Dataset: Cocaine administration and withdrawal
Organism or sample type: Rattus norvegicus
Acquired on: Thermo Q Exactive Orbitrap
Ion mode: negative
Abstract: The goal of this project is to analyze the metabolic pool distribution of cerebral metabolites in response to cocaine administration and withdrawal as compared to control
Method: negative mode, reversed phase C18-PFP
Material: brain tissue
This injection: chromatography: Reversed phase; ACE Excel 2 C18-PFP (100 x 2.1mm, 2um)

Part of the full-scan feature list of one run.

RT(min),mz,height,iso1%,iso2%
0.72,219.4,6.3e3,-,-
0.72,204.2,5.9e3,-,-
0.73,671.0,2.8e4,25,15
0.73,355.2,2.1e4,-,-
0.73,439.1,1.2e4,-,-
0.73,857.1,9.4e3,58,-
0.73,362.1,8.6e3,-,-
0.73,851.0,7.3e3,-,-
0.73,612.9,7.0e3,-,-
0.73,530.3,6.5e3,-,-
0.73,438.0,6.5e3,-,-
0.74,845.0,3.0e4,45,-
0.74,561.9,2.1e4,-,-
0.74,697.2,9.9e3,-,-
0.74,394.1,8.4e3,-,-
0.74,386.9,4.0e4,-,-
0.74,658.1,3.4e4,-,-
0.74,100.1,1.0e4,-,-
0.74,188.1,8.4e3,-,-
0.75,485.0,1.8e4,30,-
0.75,159.1,1.7e4,-,-
0.75,380.1,9.4e3,-,-
0.75,567.1,7.2e3,-,-
0.76,527.1,1.3e4,-,-
0.76,367.2,1.2e4,-,-
0.76,538.2,6.5e3,52,-
0.76,446.0,6.4e3,-,-
0.77,365.1,2.2e4,-,-
0.77,144.1,1.5e4,-,-
0.77,233.2,1.3e4,-,-
0.77,420.0,1.1e4,-,-
0.77,242.1,8.9e3,-,-
0.77,443.1,8.5e3,-,-
0.77,474.1,8.2e3,-,-
0.77,478.9,2.0e4,26,-
0.77,278.1,1.6e4,-,-
0.77,372.1,1.2e4,-,-
0.77,195.1,1.0e4,-,-
0.77,649.1,9.9e3,37,-
0.77,259.2,9.7e3,27,-
0.77,648.1,9.2e3,-,-
0.77,706.0,8.5e3,-,-
0.77,421.0,8.2e3,-,-
0.77,275.2,5.8e3,-,-
0.78,251.2,3.2e4,-,-
0.78,528.0,1.2e4,-,-
0.78,531.7,1.0e4,-,-
0.78,196.1,1.0e4,-,-
0.78,187.1,1.0e4,-,-
0.78,605.1,9.4e3,-,-
0.78,274.2,8.9e3,-,-
0.78,398.1,8.5e3,34,-
0.78,529.1,7.4e3,-,-
0.78,518.0,6.8e3,-,-
0.78,291.1,6.1e3,-,-
0.79,351.1,1.6e4,-,-
0.79,239.1,8.3e3,-,-
0.79,435.2,8.3e3,34,-
0.79,469.2,6.9e3,-,-
0.79,296.2,6.5e3,-,-
0.79,217.1,6.2e3,-,-
0.80,756.6,3.1e4,23,17
0.80,299.1,1.3e4,30,26
0.80,194.1,8.2e3,-,-
0.80,383.2,4.2e4,21,-
0.80,335.1,3.3e4,-,-
0.80,424.9,2.9e4,-,-
0.80,548.9,2.4e4,36,13
0.80,839.2,1.9e4,-,-
0.80,601.2,1.7e4,30,-
0.80,760.4,8.3e3,-,-
0.80,262.1,7.7e3,-,-
0.80,216.1,7.0e3,-,-
0.81,256.2,3.2e4,15,-
0.81,892.8,2.0e4,74,-
0.81,845.0,1.3e4,-,-
0.81,759.9,7.7e3,-,-
0.81,685.2,7.2e3,-,-
0.82,181.1,1.6e4,-,-
0.82,201.1,8.4e3,-,-
0.82,700.2,6.2e3,61,-
0.82,321.1,9.1e3,27,-
0.83,197.1,2.8e4,-,-
0.83,196.1,1.7e4,-,-
0.83,292.1,1.1e4,27,23
0.83,770.1,9.8e3,51,-
0.83,325.2,8.7e3,30,-
0.83,334.3,7.3e3,-,-
0.84,236.1,2.3e4,-,-
0.84,288.2,1.3e4,-,-
0.84,125.0,1.1e4,16,-
0.84,647.1,9.4e3,-,-
0.84,354.1,6.4e3,-,-
0.85,932.2,1.3e4,30,-
0.85,206.1,9.0e3,-,-
0.85,215.2,7.7e3,-,-
0.85,970.2,6.8e3,26,24
0.86,605.0,2.0e4,-,-
0.86,874.0,1.9e4,42,22
0.86,359.2,1.9e4,20,-
0.86,763.2,1.9e4,31,-
0.86,276.1,1.5e4,-,-
0.86,587.0,1.1e4,-,-
0.86,545.3,9.8e3,-,-
0.86,820.1,8.9e3,42,12
0.86,710.9,6.3e3,46,-
0.87,208.1,2.6e4,18,-
0.88,235.1,4.8e4,-,-
0.88,817.1,4.1e4,34,-
0.88,838.2,2.1e4,62,-
0.88,387.0,1.6e4,30,-
0.88,172.1,4.2e4,-,-
0.88,382.1,3.0e4,25,-
0.88,262.1,9.9e3,-,-
0.88,228.1,6.7e3,-,-
0.89,567.1,6.2e3,-,-
0.90,318.1,1.5e4,-,-
0.90,280.1,7.7e3,-,-
0.91,831.1,9.0e3,-,-
0.91,540.1,1.3e4,16,-
0.91,874.0,9.6e3,-,-
0.92,333.2,1.4e4,34,-
0.92,332.2,8.0e3,-,-
0.92,335.2,7.3e3,-,-
0.92,199.1,7.2e3,-,-
0.92,237.1,6.4e3,-,-
0.93,612.2,3.4e4,34,12
0.93,867.1,1.6e4,36,-
0.93,346.2,8.1e3,-,-
0.93,228.2,6.9e3,-,-
0.93,222.1,6.0e3,-,-
0.94,265.1,2.5e4,-,-
0.94,309.1,1.1e4,28,17
0.94,398.0,6.4e3,-,-
0.95,201.1,4.1e4,15,-
0.95,294.1,6.5e3,27,-
0.95,151.0,2.1e4,-,-
0.95,357.1,1.9e4,-,-
0.95,479.8,1.2e4,-,-
0.95,263.1,9.6e3,-,-
0.95,949.1,9.1e3,44,-
0.95,817.0,6.0e3,38,-
0.96,123.0,2.1e4,12,10
0.96,589.0,1.6e4,28,10
0.96,502.0,1.5e4,-,-
0.96,167.1,1.0e4,-,-
0.96,971.2,8.4e3,-,-
0.96,205.1,7.4e3,-,-
0.97,187.1,9.4e3,-,-
0.97,542.3,7.8e3,-,-
0.98,372.1,2.5e4,16,14
0.98,245.1,1.8e4,20,-
0.98,487.1,6.7e3,14,-
0.99,243.1,2.6e4,-,-
0.99,413.2,2.5e4,-,-
0.99,363.0,2.2e4,18,-
0.99,342.2,9.2e3,26,-
1.00,147.0,4.3e4,-,-
1.00,303.0,1.9e4,14,-
1.00,111.1,1.8e4,-,-
1.00,163.1,6.2e3,-,-
1.00,146.0,5.8e3,-,-
1.01,249.1,1.0e4,-,-
1.02,299.2,7.2e3,-,-
1.02,349.2,3.5e4,19,6
1.02,925.2,1.6e4,47,22
1.02,300.0,8.7e3,25,-
1.03,631.1,1.8e4,21,24
1.03,501.2,1.3e4,29,-
1.03,262.1,8.6e3,-,-
1.03,975.5,7.6e3,-,-
1.04,397.1,1.4e4,21,12
1.04,245.1,6.3e3,-,-
1.05,405.1,4.1e4,26,9
1.05,253.1,2.5e4,-,-
1.05,978.2,2.5e4,-,-
1.05,976.0,1.4e4,54,-
1.05,271.2,8.5e3,-,-
1.05,831.2,7.0e3,31,-
1.05,628.2,6.6e3,29,-
1.05,337.2,6.0e3,-,-
1.05,729.1,5.9e3,17,-
1.05,121.0,1.9e4,-,-
1.05,145.0,1.3e4,-,-
1.05,154.0,8.4e3,-,-
1.05,402.1,7.2e3,33,-
1.05,533.1,6.2e3,38,-
1.06,217.1,9.7e3,-,-
1.07,242.0,3.0e4,17,-
1.08,254.1,1.9e4,-,-
1.09,165.0,3.8e4,16,-
1.10,767.1,1.1e4,40,-
1.11,413.2,1.6e4,20,-
1.12,309.2,8.4e3,17,-
1.12,168.1,1.1e4,-,-
1.13,355.1,3.0e4,24,-
1.13,346.1,2.9e4,14,-
1.13,276.1,2.3e4,-,-
1.13,632.1,1.9e4,35,11
1.13,553.0,9.4e3,36,11
1.13,286.1,8.9e3,-,-
1.14,577.3,2.7e4,21,7
1.15,233.0,1.6e4,11,-
1.17,361.1,6.1e3,-,-
1.17,929.1,8.8e3,42,-
1.18,494.1,3.6e4,41,-
1.18,359.1,1.5e4,-,-
1.19,216.1,1.0e4,20,-
1.20,168.1,4.7e4,12,-
1.20,413.2,9.9e3,-,-
1.20,316.1,6.5e3,-,-
1.21,358.1,4.2e4,-,-
1.22,191.1,1.6e4,-,-
1.24,446.3,1.0e4,-,-
1.25,236.1,1.9e4,16,9
1.25,277.1,1.0e4,-,-
1.25,693.1,1.0e4,59,-
1.25,329.1,1.0e4,-,-
1.25,469.2,9.1e3,26,22
1.25,299.1,7.3e3,-,-
1.25,162.1,2.0e4,-,-
1.25,465.4,8.2e3,-,-
1.25,192.1,6.2e3,-,-
1.26,466.0,3.0e4,29,10
1.26,189.0,8.8e3,-,-
1.26,485.1,6.0e3,-,-
1.28,461.3,1.3e4,33,-
1.28,230.2,7.4e3,23,-
1.28,243.1,1.4e4,-,-
1.29,335.1,7.7e3,18,21
1.30,350.1,1.8e4,20,-
1.30,233.1,6.3e3,-,-
1.31,575.2,3.2e4,19,6
1.31,215.2,6.1e3,26,-
1.32,398.1,1.9e4,-,-
1.32,273.2,1.5e4,-,-
1.32,304.0,6.0e3,-,-
1.32,499.3,5.9e3,-,-
1.32,656.3,3.7e4,17,7
1.32,370.1,1.3e4,27,-
1.32,582.3,9.5e3,32,6
1.33,656.9,2.0e4,12,-
1.33,802.9,1.2e4,28,-
1.33,491.2,6.8e3,-,-
1.34,344.2,3.9e4,21,-
1.34,329.1,9.8e3,30,-
1.34,515.0,9.4e3,27,23
1.35,224.1,2.5e4,24,-
1.35,503.1,1.9e4,27,21
1.35,860.0,1.1e4,30,-
1.35,883.7,1.1e4,-,-
1.35,581.3,9.3e3,-,-
1.35,545.2,8.0e3,-,-
1.36,188.1,4.2e4,8,-
1.36,362.1,1.7e4,-,-
1.36,399.2,1.7e4,23,-
1.36,957.7,1.7e4,32,-
1.36,116.0,1.7e4,12,-
1.36,858.0,1.5e4,80,-
1.36,930.1,1.0e4,40,18
1.36,384.2,7.7e3,-,-
1.36,379.2,6.6e3,26,-
1.36,401.2,2.7e4,25,8
1.36,661.9,1.8e4,16,-
1.36,358.2,1.4e4,25,-
1.37,274.1,4.1e4,-,-
1.37,440.2,1.2e4,-,-
1.37,272.2,6.2e3,-,-
1.38,194.1,4.5e4,22,-
1.38,237.1,1.2e4,15,26
1.38,352.2,9.6e3,-,-
1.38,439.1,1.6e4,-,-
1.38,289.1,1.3e4,24,-
1.38,481.2,1.3e4,25,-
1.38,269.0,1.2e4,-,-
1.38,472.2,6.1e3,-,-
1.39,377.1,4.7e4,24,-
1.39,149.0,1.5e4,-,-
1.39,155.1,1.5e4,-,-
1.39,281.2,1.0e4,-,-
1.39,512.9,9.7e3,27,-
1.39,197.1,7.2e3,-,-
1.39,459.2,5.9e3,-,-
1.40,386.2,3.3e4,18,11
1.40,463.9,2.3e4,-,-
1.40,374.1,1.6e4,-,-
1.40,344.1,1.6e4,-,-
1.40,179.0,4.5e4,12,-
1.40,423.0,2.8e4,29,12
1.40,329.1,2.5e4,13,-
1.40,174.1,6.9e3,-,-
1.41,381.2,2.9e4,20,-
1.41,553.9,1.5e4,26,23
1.41,461.2,1.5e4,-,-
1.41,404.2,9.5e3,37,-
1.42,310.1,2.8e4,-,-
1.42,342.0,2.0e4,24,-
1.42,561.0,8.2e3,-,-
1.42,116.1,1.2e4,-,-
1.42,146.1,1.2e4,-,-
1.42,678.2,8.0e3,49,-
1.43,380.2,3.6e4,-,-
1.43,374.2,3.2e4,24,20
1.43,476.0,3.1e4,28,9
1.43,547.2,5.8e3,-,-
1.44,729.7,4.7e4,-,-
1.44,232.0,4.3e4,11,7
1.44,290.1,2.4e4,14,-
1.44,302.1,1.8e4,-,-
1.44,435.1,1.5e4,-,-
1.44,289.2,6.6e3,-,-
1.44,125.1,6.2e3,14,-
1.45,160.1,2.3e4,-,-
1.45,422.2,1.2e4,-,-
1.45,454.1,1.2e4,25,14
1.45,201.1,7.5e3,16,-
1.45,351.1,5.9e3,-,-
1.45,399.1,5.8e3,-,-
1.45,622.2,5.8e3,-,-
1.46,224.1,1.3e4,27,-
1.46,400.2,1.1e4,-,-
1.46,391.1,6.7e3,24,-
1.46,317.2,6.2e3,26,-
1.46,236.1,3.6e4,12,13
1.46,494.9,2.0e4,24,20
1.46,271.1,1.2e4,-,-
1.46,272.2,1.2e4,-,-
1.46,484.0,1.1e4,45,-
1.46,453.2,7.8e3,-,-
1.46,118.0,6.6e3,-,-
1.46,483.2,6.4e3,-,-
1.46,355.1,5.9e3,37,-
1.47,243.2,3.7e4,-,-
1.47,244.2,1.2e4,-,-
1.47,394.1,9.0e3,-,-
1.47,506.2,7.5e3,29,-
1.48,167.1,3.5e4,16,-
1.48,350.1,1.6e4,-,-
1.48,465.2,1.4e4,35,19
1.48,440.2,1.2e4,30,-
1.48,469.6,9.4e3,-,-
1.48,345.2,7.6e3,-,-
1.48,166.1,6.2e3,-,-
1.49,324.1,3.5e4,19,11
1.49,221.2,2.7e4,-,-
1.49,219.0,1.6e4,-,-
1.49,628.9,1.3e4,25,-
1.49,256.3,9.0e3,-,-
1.49,438.1,8.1e3,-,-
1.49,230.1,7.8e3,-,-
1.49,301.1,1.9e4,-,-
1.49,419.2,1.1e4,-,-
1.49,541.0,6.7e3,-,-
1.50,216.0,3.5e4,12,-
1.50,302.1,1.5e4,-,-
1.50,206.1,1.4e4,-,-
1.50,229.1,1.2e4,-,-
1.50,259.2,1.2e4,-,-
1.50,475.2,7.9e3,-,-
1.50,700.2,7.4e3,43,-
1.51,274.1,3.5e4,-,-
1.51,257.1,2.8e4,22,-
1.51,385.2,1.2e4,-,-
1.51,299.2,8.0e3,-,-
1.51,389.2,5.8e3,-,-
1.52,679.9,2.3e4,-,-
1.52,305.2,8.3e3,-,-
1.52,228.1,6.7e3,-,-
1.52,882.1,6.5e3,58,-
1.52,627.1,6.2e3,-,-
1.52,663.1,6.1e3,44,-
1.52,811.1,4.2e4,26,9
1.52,736.0,2.9e4,43,17
1.52,567.1,2.8e4,20,-
1.52,605.1,1.1e4,-,-
1.52,606.1,9.3e3,-,-
1.52,503.1,8.4e3,-,-
1.52,279.2,7.7e3,-,-
1.52,695.2,6.7e3,-,-
1.52,111.0,6.6e3,-,-
1.52,468.1,6.6e3,-,-
1.53,330.1,3.1e4,-,-
1.53,681.1,2.0e4,33,12
1.53,835.1,1.5e4,65,-
1.53,199.1,9.8e3,-,-
1.53,712.0,8.6e3,33,-
1.53,614.1,6.5e3,-,-
1.54,597.9,1.6e4,31,-
1.54,810.2,1.4e4,-,-
1.54,543.9,1.2e4,-,-
1.54,551.0,1.1e4,27,-
1.54,557.1,8.7e3,-,-
1.54,865.9,7.2e3,54,-
1.55,802.2,3.8e4,-,-
1.55,476.0,2.5e4,-,-
1.55,825.0,7.7e3,-,-
1.55,420.2,3.6e4,21,-
1.55,859.1,2.7e4,34,15
1.55,965.1,7.7e3,44,-
1.55,687.7,7.5e3,-,-
